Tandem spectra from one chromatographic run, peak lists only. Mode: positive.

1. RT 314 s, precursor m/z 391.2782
105.068 | 9.7
107.083 | 11.3
119.083 | 11.4
133.099 | 11.1
145.099 | 9.6
147.114 | 16.7
149.058 | 8.0
159.114 | 16.2
161.129 | 16.3
173.130 | 10.7
199.145 | 13.2
213.161 | 35.4
241.191 | 9.2
245.149 | 9.4
261.183 | 10.6
273.181 | 8.0
355.258 | 100.0
356.261 | 21.0

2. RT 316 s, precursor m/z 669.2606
165.089 | 3.3
169.099 | 9.0
185.128 | 3.5
227.139 | 20.7
228.142 | 5.4
287.159 | 6.3
337.099 | 13.5
338.099 | 3.3
353.094 | 11.2
369.161 | 6.1
429.180 | 8.2
489.201 | 15.9
549.221 | 27.7
550.226 | 7.0
609.241 | 60.6
610.246 | 23.5
611.246 | 5.3
669.261 | 100.0

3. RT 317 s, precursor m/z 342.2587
85.027 | 100.0
95.085 | 5.4
105.031 | 78.8
106.036 | 7.7
107.084 | 5.6
111.078 | 4.8
144.100 | 16.1
145.103 | 5.0
149.058 | 5.2
157.048 | 5.7
163.073 | 93.4
163.145 | 7.9
164.076 | 7.6
181.157 | 10.2
215.019 | 5.0
240.231 | 10.4
283.185 | 15.7
342.260 | 42.1

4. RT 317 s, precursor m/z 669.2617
95.047 | 3.2
165.090 | 3.2
169.098 | 9.0
227.140 | 22.0
228.142 | 3.2
287.161 | 5.5
337.099 | 5.2
353.095 | 4.1
369.164 | 5.4
429.184 | 6.9
489.203 | 14.5
490.206 | 4.2
549.221 | 27.4
550.226 | 7.6
609.241 | 53.0
610.246 | 18.3
611.248 | 4.0
669.261 | 100.0

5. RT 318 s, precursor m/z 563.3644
125.094 | 2.0
145.098 | 1.1
149.056 | 1.1
171.100 | 1.3
189.112 | 2.1
227.124 | 5.7
245.133 | 1.2
251.126 | 1.2
257.069 | 1.2
261.105 | 3.7
263.124 | 1.1
323.180 | 2.5
337.098 | 1.6
373.184 | 1.3
397.215 | 1.1
561.264 | 2.4
561.327 | 9.9
563.366 | 100.0

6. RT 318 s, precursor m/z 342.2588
85.027 | 100.0
105.031 | 25.1
121.099 | 5.3
144.099 | 17.7
157.048 | 5.4
163.073 | 19.5
163.146 | 10.3
181.155 | 6.5
283.186 | 12.9
342.259 | 37.8

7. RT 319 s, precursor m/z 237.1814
95.047 | 5.4
105.032 | 100.0
147.101 | 4.3
148.108 | 4.3
151.109 | 4.6
163.074 | 18.9
218.187 | 70.6
219.192 | 13.9

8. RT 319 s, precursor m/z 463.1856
107.086 | 0.9
109.099 | 1.4
123.078 | 1.0
125.091 | 0.9
135.115 | 0.9
141.089 | 0.9
149.056 | 1.1
159.115 | 1.1
163.110 | 1.6
165.091 | 1.1
181.118 | 1.3
191.104 | 1.1
233.073 | 3.6
271.112 | 1.5
347.104 | 18.6
348.106 | 4.1
461.246 | 2.8
463.185 | 100.0

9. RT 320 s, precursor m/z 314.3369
105.032 | 23.1
149.058 | 55.9
150.060 | 5.4
158.188 | 11.7
184.203 | 2.6
202.213 | 7.7
314.337 | 100.0

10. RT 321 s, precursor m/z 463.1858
85.027 | 0.9
107.083 | 1.0
121.098 | 1.0
123.078 | 1.0
149.056 | 1.3
171.109 | 0.9
203.102 | 1.0
233.075 | 5.6
234.079 | 0.9
243.081 | 1.2
261.104 | 1.7
324.131 | 1.8
347.104 | 21.2
348.105 | 3.0
349.109 | 1.3
461.226 | 2.4
461.256 | 2.8
463.186 | 100.0

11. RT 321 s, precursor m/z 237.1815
77.037 | 6.5
95.048 | 10.2
105.032 | 100.0
147.103 | 7.2
163.073 | 30.0
218.188 | 50.2
219.189 | 8.2

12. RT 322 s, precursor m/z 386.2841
81.069 | 15.3
83.084 | 5.6
85.027 | 84.7
95.084 | 26.4
109.063 | 5.2
109.098 | 21.3
123.116 | 8.9
144.099 | 17.3
145.047 | 11.6
145.099 | 7.6
165.162 | 9.3
183.173 | 11.2
189.162 | 7.7
229.104 | 11.4
230.113 | 6.0
231.119 | 6.6
309.201 | 6.8
386.284 | 100.0

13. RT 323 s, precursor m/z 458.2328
105.032 | 32.0
119.084 | 9.8
125.094 | 8.6
127.073 | 8.5
133.097 | 6.4
149.057 | 100.0
159.061 | 7.5
163.073 | 45.5
163.108 | 6.1
173.079 | 8.9
193.082 | 10.8
227.127 | 6.1
243.081 | 13.5
308.289 | 17.0
326.300 | 12.5
455.219 | 14.6
456.315 | 6.4
456.405 | 12.9

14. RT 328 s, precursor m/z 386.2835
67.054 | 6.4
81.068 | 13.9
83.084 | 12.8
85.027 | 7.6
95.084 | 70.7
96.088 | 4.6
97.099 | 6.9
109.099 | 62.1
110.103 | 4.4
123.114 | 19.3
144.099 | 18.0
145.047 | 3.6
165.161 | 31.8
166.164 | 3.6
183.171 | 36.4
184.176 | 4.1
327.210 | 4.7
386.283 | 100.0

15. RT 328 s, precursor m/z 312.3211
95.084 | 1.8
105.032 | 16.6
147.042 | 2.3
149.057 | 41.7
150.060 | 1.7
158.188 | 10.9
200.197 | 15.6
312.321 | 100.0

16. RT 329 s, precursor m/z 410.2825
81.068 | 6.4
85.027 | 87.3
86.029 | 4.2
95.083 | 8.0
105.068 | 8.1
107.085 | 4.6
119.083 | 5.9
121.100 | 5.3
123.116 | 4.4
133.099 | 6.5
135.017 | 5.2
144.099 | 33.0
145.047 | 41.8
147.111 | 5.0
189.161 | 7.3
204.120 | 8.3
271.222 | 12.7
410.282 | 100.0

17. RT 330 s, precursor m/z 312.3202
93.068 | 4.0
105.032 | 40.3
149.057 | 100.0
150.061 | 6.0
158.187 | 9.7
174.182 | 5.7
186.218 | 6.2
200.197 | 15.0
312.321 | 90.5

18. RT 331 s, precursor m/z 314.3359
105.031 | 11.4
149.057 | 29.2
150.060 | 2.7
156.172 | 4.1
174.182 | 5.5
186.219 | 12.7
187.222 | 1.4
200.197 | 1.7
312.320 | 4.5
314.336 | 100.0

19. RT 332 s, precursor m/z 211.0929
77.037 | 6.4
95.047 | 10.4
105.031 | 100.0
106.035 | 8.4
149.057 | 49.4

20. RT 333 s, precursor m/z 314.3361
105.031 | 14.6
149.057 | 40.3
150.060 | 3.8
156.172 | 3.9
174.182 | 6.4
186.218 | 12.3
187.220 | 1.6
312.321 | 5.7
314.336 | 100.0

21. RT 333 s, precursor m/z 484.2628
85.027 | 25.0
95.083 | 4.2
105.067 | 8.3
107.082 | 4.3
119.082 | 8.3
130.084 | 7.8
133.097 | 11.7
144.098 | 18.3
145.100 | 5.9
147.114 | 9.2
149.129 | 4.2
162.108 | 10.6
189.159 | 20.9
243.141 | 4.8
274.105 | 8.4
394.287 | 13.8
395.289 | 5.1
484.263 | 100.0

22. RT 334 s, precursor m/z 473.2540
70.064 | 7.4
105.032 | 7.9
107.084 | 7.5
116.068 | 55.0
119.084 | 7.2
120.078 | 100.0
121.082 | 9.9
125.093 | 7.8
147.114 | 14.8
149.057 | 15.1
165.089 | 8.3
193.121 | 14.8
211.134 | 5.4
233.073 | 13.0
261.105 | 46.5
262.108 | 6.9
263.130 | 5.7
312.192 | 9.5

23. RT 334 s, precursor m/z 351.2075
91.057 | 5.4
93.069 | 7.1
95.082 | 7.1
97.099 | 5.8
105.032 | 17.4
109.060 | 5.3
123.078 | 4.2
145.098 | 6.9
149.056 | 5.1
163.072 | 8.7
165.131 | 5.1
197.009 | 6.4
205.112 | 4.9
209.116 | 4.6
291.187 | 18.6
349.195 | 15.2
349.230 | 5.3
351.206 | 100.0

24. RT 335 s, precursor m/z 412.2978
81.068 | 11.9
85.027 | 69.1
93.067 | 8.6
95.084 | 11.8
107.082 | 9.0
109.099 | 19.5
119.083 | 10.7
121.098 | 16.5
123.077 | 7.7
123.113 | 7.4
133.098 | 13.7
135.115 | 9.2
144.098 | 19.2
145.049 | 16.1
189.161 | 16.4
271.221 | 7.4
410.278 | 34.7
412.299 | 100.0

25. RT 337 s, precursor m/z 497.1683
105.030 | 1.1
121.100 | 1.2
133.090 | 1.2
149.058 | 2.7
153.089 | 1.3
157.080 | 1.9
165.088 | 2.5
233.073 | 12.0
234.077 | 1.7
261.106 | 9.6
262.107 | 1.3
277.065 | 1.4
305.093 | 1.9
381.086 | 9.4
382.090 | 2.7
495.243 | 1.6
495.276 | 1.5
497.167 | 100.0

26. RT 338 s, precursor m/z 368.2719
81.068 | 4.8
85.027 | 100.0
95.084 | 5.7
109.098 | 5.6
119.082 | 4.7
123.114 | 4.1
133.099 | 5.9
144.099 | 18.7
163.145 | 4.9
189.160 | 11.6
368.272 | 60.3

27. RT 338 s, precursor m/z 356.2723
85.026 | 100.0
86.029 | 5.3
105.032 | 5.5
107.083 | 5.0
121.099 | 4.9
135.114 | 4.4
144.100 | 14.8
147.040 | 5.8
149.056 | 5.8
163.072 | 4.3
297.200 | 16.2
356.271 | 47.9

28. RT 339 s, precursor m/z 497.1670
119.080 | 0.8
125.093 | 1.2
149.057 | 1.0
161.130 | 0.9
165.090 | 0.9
197.009 | 0.7
233.074 | 16.6
234.076 | 1.6
261.105 | 7.8
262.111 | 1.0
285.059 | 0.8
305.092 | 1.2
381.085 | 15.7
382.090 | 3.8
494.293 | 0.8
495.238 | 0.8
495.277 | 1.1
497.167 | 100.0

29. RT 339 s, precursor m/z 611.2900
125.094 | 3.9
135.078 | 3.4
189.109 | 3.6
211.088 | 3.8
227.124 | 6.7
253.160 | 3.7
261.102 | 2.9
267.153 | 3.1
297.138 | 3.4
337.098 | 5.7
399.067 | 3.2
423.191 | 17.4
424.200 | 3.6
437.203 | 11.0
455.195 | 2.9
609.236 | 2.9
609.317 | 6.9
611.290 | 100.0

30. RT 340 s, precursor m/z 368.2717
81.068 | 6.6
85.026 | 100.0
86.031 | 5.0
91.052 | 4.4
95.082 | 4.2
107.082 | 4.4
109.098 | 5.8
123.113 | 4.1
133.099 | 6.0
144.099 | 15.6
189.160 | 8.6
309.201 | 4.1
368.271 | 45.6

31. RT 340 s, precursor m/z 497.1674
233.073 | 33.2
234.077 | 4.0
261.103 | 2.8
381.087 | 31.6
382.090 | 7.6
497.167 | 100.0

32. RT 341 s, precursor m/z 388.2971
85.027 | 100.0
91.053 | 6.0
95.083 | 4.8
105.029 | 6.6
117.066 | 7.8
119.082 | 8.2
131.082 | 6.3
144.099 | 17.5
145.050 | 5.9
145.097 | 7.1
159.115 | 5.3
163.072 | 8.7
183.062 | 9.3
201.157 | 5.3
215.019 | 4.4
311.214 | 7.6
331.184 | 14.2
388.297 | 39.4

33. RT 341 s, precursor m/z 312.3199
105.031 | 9.4
109.099 | 1.8
149.056 | 25.5
172.166 | 14.0
173.169 | 1.2
184.204 | 1.3
186.218 | 9.5
187.222 | 1.4
312.320 | 100.0

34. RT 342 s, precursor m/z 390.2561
85.026 | 100.0
91.052 | 8.2
93.067 | 8.2
95.082 | 7.1
105.067 | 13.4
107.084 | 8.1
109.100 | 8.2
119.083 | 10.7
121.063 | 7.1
131.082 | 9.5
133.098 | 15.0
143.081 | 6.9
144.097 | 18.9
145.099 | 6.9
147.078 | 6.8
183.064 | 8.7
388.293 | 6.5
390.255 | 17.3

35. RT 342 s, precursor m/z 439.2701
70.065 | 11.4
86.094 | 45.5
116.068 | 100.0
117.070 | 5.3
133.099 | 11.0
137.092 | 4.7
145.098 | 4.1
147.114 | 12.5
165.124 | 5.2
193.118 | 21.0
194.124 | 4.4
210.145 | 4.9
278.206 | 14.8
296.218 | 11.3
297.230 | 6.5
324.210 | 6.8
436.294 | 5.8
437.299 | 4.5

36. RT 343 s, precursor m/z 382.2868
69.069 | 11.0
81.068 | 4.9
85.027 | 72.0
86.030 | 4.5
95.084 | 6.6
107.083 | 5.6
109.099 | 25.4
121.098 | 5.6
123.114 | 20.0
139.108 | 5.0
144.099 | 26.2
147.114 | 7.8
153.124 | 8.0
171.061 | 5.2
203.175 | 5.8
241.140 | 6.3
255.153 | 12.2
382.287 | 100.0

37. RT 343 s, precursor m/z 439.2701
70.064 | 9.5
86.094 | 52.6
107.083 | 4.9
109.097 | 4.1
116.068 | 100.0
117.071 | 5.1
133.099 | 4.9
147.112 | 15.2
193.118 | 16.7
278.206 | 7.6
296.216 | 14.2
324.209 | 4.9

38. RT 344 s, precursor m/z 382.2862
69.069 | 10.2
81.069 | 7.2
85.027 | 89.2
86.030 | 5.2
95.084 | 7.4
107.082 | 6.7
109.099 | 40.1
121.097 | 8.2
123.114 | 27.1
133.096 | 6.0
135.114 | 6.2
144.098 | 30.3
153.125 | 13.9
165.125 | 6.5
171.063 | 6.9
203.175 | 8.0
255.154 | 14.8
382.287 | 100.0

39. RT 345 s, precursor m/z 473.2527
70.063 | 8.5
105.031 | 25.9
107.083 | 8.1
116.068 | 67.7
120.078 | 100.0
121.081 | 8.5
147.113 | 8.0
149.020 | 23.5
149.057 | 8.3
161.032 | 9.3
163.072 | 58.7
193.118 | 14.9
233.075 | 11.0
261.104 | 39.0
262.108 | 8.2
312.190 | 11.1
355.161 | 5.4
415.173 | 8.1

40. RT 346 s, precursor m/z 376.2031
81.069 | 5.8
95.085 | 7.2
105.031 | 10.7
109.062 | 7.1
119.082 | 7.0
120.078 | 100.0
121.081 | 11.3
131.045 | 6.8
133.097 | 16.4
137.059 | 8.8
146.057 | 9.8
147.113 | 22.0
149.056 | 17.4
163.072 | 6.9
165.123 | 7.5
166.082 | 16.0
193.118 | 14.5
312.188 | 28.4

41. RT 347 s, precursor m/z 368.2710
85.026 | 77.3
95.084 | 10.8
109.101 | 6.8
111.078 | 6.5
113.093 | 7.1
119.082 | 6.4
134.982 | 18.7
144.097 | 20.1
152.992 | 100.0
162.975 | 47.0
163.979 | 7.5
165.161 | 10.7
180.986 | 94.7
189.160 | 7.5
198.995 | 13.4
237.048 | 6.5
366.128 | 6.2
368.271 | 67.0

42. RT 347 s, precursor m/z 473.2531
116.068 | 29.5
119.083 | 13.1
120.078 | 100.0
121.081 | 9.3
135.078 | 7.5
147.112 | 5.8
149.057 | 4.5
163.070 | 6.2
193.119 | 8.0
260.129 | 5.5
261.104 | 16.7
263.137 | 5.4
285.234 | 13.7
286.241 | 4.7

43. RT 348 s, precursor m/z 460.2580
97.099 | 13.2
107.081 | 19.4
119.083 | 100.0
120.086 | 7.7
125.094 | 14.2
129.051 | 6.3
135.077 | 39.9
136.081 | 7.7
165.088 | 20.0
189.107 | 7.1
227.121 | 28.6
245.135 | 8.6
273.162 | 7.3
415.202 | 4.7
443.256 | 6.0
457.260 | 6.0
457.302 | 7.7
458.315 | 6.6

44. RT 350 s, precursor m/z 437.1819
107.084 | 3.1
109.062 | 2.5
116.067 | 1.9
119.083 | 2.8
121.099 | 2.8
125.094 | 2.5
133.098 | 3.4
135.074 | 2.1
178.994 | 2.3
180.064 | 1.9
191.102 | 1.8
215.017 | 1.8
297.234 | 4.9
303.115 | 3.9
353.186 | 2.9
369.179 | 3.7
435.260 | 27.8
437.182 | 100.0

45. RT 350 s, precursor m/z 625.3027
437.203 | 6.6
477.977 | 4.3
539.992 | 12.4
622.012 | 100.0
623.015 | 27.8
625.305 | 19.9

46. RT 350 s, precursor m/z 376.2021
91.053 | 4.6
103.051 | 4.9
105.030 | 11.8
119.084 | 4.3
120.078 | 100.0
121.026 | 12.6
121.081 | 6.9
131.046 | 6.0
133.099 | 7.9
147.114 | 10.6
149.055 | 12.8
163.073 | 5.2
166.082 | 25.5
179.068 | 10.6
193.117 | 4.1

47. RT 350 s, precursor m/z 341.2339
81.068 | 4.6
83.085 | 5.4
87.053 | 5.1
88.036 | 6.3
93.069 | 5.0
95.048 | 5.3
95.083 | 11.5
105.031 | 98.7
105.068 | 5.7
109.096 | 5.8
121.099 | 5.3
125.093 | 6.0
133.057 | 30.7
147.112 | 5.6
149.055 | 5.6
163.072 | 100.0
164.075 | 6.0
259.164 | 6.9

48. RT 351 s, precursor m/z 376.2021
81.067 | 6.3
83.085 | 7.1
103.053 | 6.9
105.030 | 27.4
107.084 | 7.6
120.078 | 100.0
121.025 | 46.8
121.080 | 8.5
131.048 | 6.5
133.096 | 6.4
147.112 | 11.5
149.055 | 32.8
163.070 | 21.4
166.082 | 20.7
179.066 | 34.5
353.202 | 6.2
374.155 | 9.1
376.202 | 6.1

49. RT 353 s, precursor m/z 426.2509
81.068 | 5.7
95.082 | 7.2
109.096 | 8.6
119.085 | 6.6
125.057 | 5.0
125.095 | 5.8
133.098 | 6.6
147.112 | 6.5
152.993 | 7.7
162.976 | 7.0
165.088 | 35.1
180.984 | 15.8
205.118 | 6.5
219.005 | 5.3
254.242 | 20.4
285.236 | 100.0
286.238 | 15.4
369.174 | 5.4

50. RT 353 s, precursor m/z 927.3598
305.184 | 2.2
365.202 | 4.0
366.205 | 1.5
425.222 | 2.7
426.226 | 1.6
613.275 | 1.4
627.259 | 1.3
687.280 | 1.7
747.304 | 2.8
748.305 | 1.7
807.321 | 7.7
808.326 | 3.7
809.327 | 1.0
867.341 | 25.2
868.343 | 10.8
869.346 | 3.4
927.359 | 100.0

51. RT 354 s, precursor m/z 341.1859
105.031 | 93.0
106.038 | 4.6
119.083 | 4.2
123.042 | 4.3
125.092 | 4.7
133.096 | 5.8
149.128 | 5.5
155.105 | 4.4
163.071 | 100.0
164.070 | 5.1
269.130 | 5.3
285.124 | 13.6
321.249 | 5.6
339.259 | 6.1
341.186 | 81.9

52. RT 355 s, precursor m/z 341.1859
95.082 | 5.1
105.031 | 91.3
105.067 | 4.2
106.034 | 4.3
133.098 | 5.8
137.056 | 4.0
145.099 | 5.3
149.055 | 6.4
151.074 | 4.1
154.929 | 5.5
161.055 | 6.1
163.072 | 100.0
164.076 | 7.4
165.086 | 4.2
172.940 | 5.5
285.121 | 6.3
321.251 | 5.3
341.185 | 28.1

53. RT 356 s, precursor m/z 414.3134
81.066 | 7.9
83.089 | 8.8
85.027 | 53.6
93.066 | 12.0
95.082 | 17.7
107.084 | 13.6
109.099 | 12.3
119.082 | 17.9
121.098 | 25.3
123.112 | 10.3
135.113 | 23.1
144.099 | 28.4
145.047 | 19.7
191.176 | 43.2
192.178 | 8.1
209.189 | 9.7
412.297 | 100.0
414.312 | 58.1

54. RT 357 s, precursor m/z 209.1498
77.033 | 4.4
95.047 | 9.2
105.032 | 100.0
106.039 | 4.2
149.057 | 55.2
179.104 | 8.1
194.126 | 4.5
209.149 | 15.6

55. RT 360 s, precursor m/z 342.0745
95.047 | 6.5
105.031 | 100.0
106.034 | 7.7
149.056 | 57.5
150.061 | 4.6
150.980 | 13.2
163.071 | 15.8
168.991 | 9.1
176.996 | 4.0
195.006 | 12.1
212.981 | 13.7
230.992 | 6.4
238.994 | 20.4
265.004 | 4.2
283.019 | 20.4

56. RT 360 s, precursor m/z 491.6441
105.031 | 40.3
149.056 | 62.0
150.060 | 6.8
197.008 | 6.7
215.018 | 11.8
267.048 | 6.0
285.058 | 9.8
334.089 | 100.0
335.092 | 13.0
371.072 | 12.1
389.081 | 9.7
475.095 | 29.3
476.098 | 7.8

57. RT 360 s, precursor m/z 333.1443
105.031 | 29.5
149.056 | 100.0
150.060 | 11.4
215.018 | 4.0

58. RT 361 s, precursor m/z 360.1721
105.031 | 25.0
107.083 | 5.5
127.110 | 5.0
149.056 | 100.0
150.060 | 11.0
163.071 | 8.0
201.143 | 4.5
217.138 | 4.3

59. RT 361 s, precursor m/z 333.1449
105.031 | 30.4
149.056 | 100.0
150.060 | 11.2
215.018 | 5.1

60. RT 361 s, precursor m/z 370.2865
85.026 | 100.0
86.030 | 4.9
105.030 | 8.3
121.097 | 5.0
135.113 | 5.6
144.099 | 17.0
149.056 | 38.8
191.175 | 8.4
311.215 | 12.4
370.287 | 57.1

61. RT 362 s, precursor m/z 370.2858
85.026 | 100.0
97.062 | 4.4
105.031 | 16.2
121.098 | 7.6
135.113 | 8.4
144.099 | 18.1
149.056 | 54.3
191.174 | 7.9
311.214 | 14.3
370.287 | 47.1

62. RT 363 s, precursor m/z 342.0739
95.046 | 5.2
105.031 | 100.0
106.034 | 8.2
149.056 | 60.6
150.059 | 4.3
150.980 | 15.7
163.071 | 17.6
168.991 | 8.7
186.217 | 6.3
194.969 | 4.5
195.005 | 9.6
202.210 | 6.3
212.980 | 14.4
230.991 | 4.3
238.993 | 16.6
265.006 | 4.5
283.018 | 19.2

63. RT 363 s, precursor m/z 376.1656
105.031 | 20.3
149.056 | 100.0
150.059 | 10.1

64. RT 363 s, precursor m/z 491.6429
105.031 | 41.1
149.056 | 64.3
150.059 | 6.3
197.008 | 6.4
215.017 | 11.6
267.047 | 5.9
285.057 | 9.3
334.088 | 100.0
335.090 | 12.5
371.071 | 12.6
389.081 | 10.1
475.095 | 28.7
476.097 | 8.1

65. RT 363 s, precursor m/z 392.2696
79.052 | 8.5
85.026 | 100.0
93.066 | 9.0
95.082 | 10.1
105.029 | 15.0
105.069 | 8.7
119.079 | 7.3
125.093 | 11.1
129.066 | 8.0
133.097 | 11.4
144.098 | 20.3
147.076 | 12.3
149.057 | 21.4
183.059 | 16.7
201.141 | 9.4
227.126 | 7.9
333.197 | 16.8
392.270 | 21.3

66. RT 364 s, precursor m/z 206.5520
56.962 | 4.6
77.037 | 25.9
95.046 | 31.8
105.032 | 100.0
106.034 | 8.3
116.996 | 5.7
150.983 | 11.4
160.986 | 16.6
168.992 | 7.5
178.997 | 46.1
183.998 | 5.6
197.007 | 94.4
198.009 | 7.0

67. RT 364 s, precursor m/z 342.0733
105.030 | 100.0
106.035 | 8.8
149.056 | 49.9
150.979 | 9.3
163.070 | 34.2
164.075 | 4.2
168.991 | 4.8
184.202 | 5.7
186.217 | 8.3
195.005 | 5.9
197.006 | 4.1
202.212 | 5.1
212.978 | 8.9
215.019 | 4.0
238.993 | 10.3
283.018 | 8.8

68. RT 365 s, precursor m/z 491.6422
105.031 | 41.5
106.034 | 4.1
149.056 | 64.9
150.059 | 5.7
184.069 | 12.6
197.008 | 7.7
215.017 | 12.4
267.048 | 5.6
285.056 | 10.1
334.087 | 100.0
335.091 | 10.5
371.070 | 13.8
389.080 | 8.7
475.094 | 27.7
476.098 | 7.5

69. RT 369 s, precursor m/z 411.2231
87.053 | 9.9
95.082 | 11.0
97.099 | 6.3
105.029 | 15.2
107.081 | 7.4
109.097 | 19.8
123.076 | 5.9
127.112 | 5.2
133.061 | 13.7
144.097 | 8.2
149.055 | 13.2
187.065 | 6.0
211.201 | 8.5
215.021 | 5.3
254.197 | 7.4
257.036 | 5.5
409.236 | 6.5
411.223 | 100.0

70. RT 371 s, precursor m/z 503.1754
105.030 | 12.9
149.055 | 100.0
150.059 | 11.6
193.080 | 4.5

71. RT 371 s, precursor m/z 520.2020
105.030 | 10.1
149.055 | 100.0
150.058 | 11.5
184.068 | 10.8
193.080 | 7.9

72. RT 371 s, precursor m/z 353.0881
93.068 | 6.5
95.082 | 6.9
105.030 | 6.1
105.068 | 4.9
128.142 | 10.7
135.078 | 5.1
135.113 | 4.8
145.097 | 10.3
149.056 | 6.4
221.148 | 5.6
233.072 | 100.0
234.078 | 5.3
247.076 | 7.8
261.213 | 7.2
291.223 | 6.8
296.249 | 15.4
319.220 | 5.9
351.204 | 16.5

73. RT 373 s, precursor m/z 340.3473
81.067 | 1.6
87.051 | 2.4
95.047 | 1.8
95.083 | 2.2
105.030 | 17.3
109.097 | 2.2
116.031 | 3.5
133.057 | 14.8
149.056 | 2.7
163.071 | 13.8
186.217 | 9.6
197.006 | 1.6
200.196 | 13.9
215.017 | 2.8
228.226 | 10.8
326.223 | 2.0
338.098 | 8.5
340.348 | 100.0

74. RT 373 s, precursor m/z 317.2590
105.030 | 39.6
149.055 | 100.0
150.059 | 10.2

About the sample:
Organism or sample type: Homo sapiens
Acquired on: maXis
Study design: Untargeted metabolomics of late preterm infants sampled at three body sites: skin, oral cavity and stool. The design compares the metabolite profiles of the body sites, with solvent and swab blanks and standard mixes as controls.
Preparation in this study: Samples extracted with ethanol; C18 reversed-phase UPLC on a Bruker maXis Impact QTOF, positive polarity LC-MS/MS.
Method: C18 RP-UPLC maXis Impact positive mode
Clinical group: healthy late preterm infant
Material: feces
Keywords: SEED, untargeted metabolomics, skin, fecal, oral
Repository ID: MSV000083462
